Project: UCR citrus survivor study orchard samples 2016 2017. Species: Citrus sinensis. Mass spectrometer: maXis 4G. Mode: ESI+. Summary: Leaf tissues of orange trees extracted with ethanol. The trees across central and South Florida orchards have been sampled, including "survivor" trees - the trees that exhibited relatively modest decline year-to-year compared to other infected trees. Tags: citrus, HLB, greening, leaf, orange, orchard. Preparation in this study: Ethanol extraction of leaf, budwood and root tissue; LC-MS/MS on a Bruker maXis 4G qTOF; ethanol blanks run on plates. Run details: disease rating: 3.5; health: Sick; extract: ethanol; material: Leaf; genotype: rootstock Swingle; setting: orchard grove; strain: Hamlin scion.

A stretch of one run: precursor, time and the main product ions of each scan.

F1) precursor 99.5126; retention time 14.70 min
74.9368 ... 34
79.0173 ... 54
79.9978 ... 47
85.9458 ... 28
87.0051 ... 260
87.0293 ... 34
88.0046 ... 300
88.0250 ... 34
88.9849 ... 42
89.0024 ... 168
90.9446 ... 32
91.9276 ... 28
93.0012 ... 45
96.0065 ... 57
97.0103 ... 999
98.0082 ... 233

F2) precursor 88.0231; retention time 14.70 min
77.9995 ... 936
78.0934 ... 593
85.0079 ... 999
86.0016 ... 999

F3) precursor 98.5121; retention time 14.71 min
77.9990 ... 106
78.9998 ... 34
86.0071 ... 62
87.0039 ... 626
88.0052 ... 150
88.0243 ... 61
89.0103 ... 56
90.9484 ... 141
96.0085 ... 999
96.1304 ... 27
97.0080 ... 293

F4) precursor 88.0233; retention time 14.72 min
77.9992 ... 863
78.0385 ... 999

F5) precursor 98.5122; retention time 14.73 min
78.0016 ... 34
87.0040 ... 815
88.0069 ... 49
89.0006 ... 44
89.9221 ... 30
90.9454 ... 45
95.0112 ... 32
96.0091 ... 999
96.0605 ... 41
96.0858 ... 15
97.0098 ... 234

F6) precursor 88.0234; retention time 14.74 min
74.9371 ... 98
77.9988 ... 643
86.0065 ... 999

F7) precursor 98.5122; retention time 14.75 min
74.9373 ... 24
77.0041 ... 29
77.9999 ... 77
78.0593 ... 24
86.0064 ... 33
86.9722 ... 35
87.0039 ... 799
87.0436 ... 22
90.9467 ... 48
95.0131 ... 160
96.0096 ... 999
97.0084 ... 110

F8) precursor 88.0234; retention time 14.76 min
77.9987 ... 451
78.0906 ... 87
86.0071 ... 999

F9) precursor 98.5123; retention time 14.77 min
77.9995 ... 31
86.0073 ... 26
87.0046 ... 999
88.0094 ... 31
90.9456 ... 65
95.0105 ... 53
96.0097 ... 951
97.0081 ... 39

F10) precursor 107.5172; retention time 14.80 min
77.9977 ... 190
86.0042 ... 999
88.9533 ... 88
89.9419 ... 97
95.0087 ... 508
96.0088 ... 102
97.0065 ... 133
97.0477 ... 57
104.0135 ... 159
105.0153 ... 88

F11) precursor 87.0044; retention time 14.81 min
85.7310 ... 169
86.0072 ... 999
87.0048 ... 85

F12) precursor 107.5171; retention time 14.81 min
84.0171 ... 80
85.0092 ... 93
86.0073 ... 629
88.9598 ... 105
90.9484 ... 86
95.0112 ... 999
96.0069 ... 86
96.8955 ... 41
97.9460 ... 61
98.0142 ... 287
99.0118 ... 118
104.0160 ... 89
105.0122 ... 86

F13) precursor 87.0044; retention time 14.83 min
77.0023 ... 210
87.0049 ... 999

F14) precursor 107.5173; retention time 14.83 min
77.0009 ... 93
80.9365 ... 58
86.0071 ... 909
86.0743 ... 75
87.0048 ... 375
94.0098 ... 81
95.0113 ... 999
96.0085 ... 229
97.9526 ... 93
104.0201 ... 96

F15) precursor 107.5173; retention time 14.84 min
77.0012 ... 114
86.0071 ... 608
87.0025 ... 341
88.9235 ... 117
94.0118 ... 57
95.0124 ... 999
95.9508 ... 110
96.0155 ... 124
98.0183 ... 92
104.0161 ... 100
105.0138 ... 107

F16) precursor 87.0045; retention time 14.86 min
86.0070 ... 999
86.9901 ... 93
87.0051 ... 392
87.3585 ... 39

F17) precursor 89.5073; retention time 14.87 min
77.9991 ... 49
86.0073 ... 49
87.0042 ... 999
88.0047 ... 18

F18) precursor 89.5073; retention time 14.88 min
77.9995 ... 65
86.0064 ... 60
87.0045 ... 999
87.1149 ... 11
88.0058 ... 17

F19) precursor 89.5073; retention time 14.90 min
77.9989 ... 44
86.0061 ... 24
87.0045 ... 999

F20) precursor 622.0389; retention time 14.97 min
188.1806 ... 586
204.9749 ... 586
208.8774 ... 478
245.9189 ... 673
248.9765 ... 999
282.8811 ... 847
283.9568 ... 869
289.9388 ... 608
292.9259 ... 630
316.9418 ... 651
349.9643 ... 543
353.9594 ... 608
370.0303 ... 608
373.9528 ... 521
375.0463 ... 695
393.9791 ... 825
515.7131 ... 586
521.0032 ... 586

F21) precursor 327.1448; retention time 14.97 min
128.0664 ... 152
155.0859 ... 156
168.0558 ... 172
180.8911 ... 188
183.0485 ... 148
190.9275 ... 188
213.0532 ... 292
215.9024 ... 204
227.0743 ... 156
238.8910 ... 168
241.0546 ... 228
255.0661 ... 172
264.8731 ... 507
271.0974 ... 619
280.8878 ... 272
282.8849 ... 999
285.1125 ... 407
298.1167 ... 148

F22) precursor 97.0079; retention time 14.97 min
77.9988 ... 120
85.0072 ... 40
86.0068 ... 75
87.0044 ... 999
88.0049 ... 49
88.9508 ... 44
90.8928 ... 31
90.9468 ... 121
92.9485 ... 23
95.0110 ... 111
97.0116 ... 36

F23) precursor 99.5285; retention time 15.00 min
74.9187 ... 12
77.9997 ... 133
86.0064 ... 71
86.9442 ... 13
87.0047 ... 999
88.0025 ... 11
90.9482 ... 72
95.0127 ... 19
96.0095 ... 498
97.0090 ... 75

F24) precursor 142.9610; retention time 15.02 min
74.9516 ... 89
89.0753 ... 89
90.9481 ... 262
97.9687 ... 668
98.9708 ... 158
104.0105 ... 72
113.9636 ... 999
114.9967 ... 95
116.9722 ... 113
117.9362 ... 81
118.9416 ... 125
124.9745 ... 81
126.9519 ... 116
131.9734 ... 444
132.9779 ... 81
135.8803 ... 101
139.9745 ... 83
140.9499 ... 221
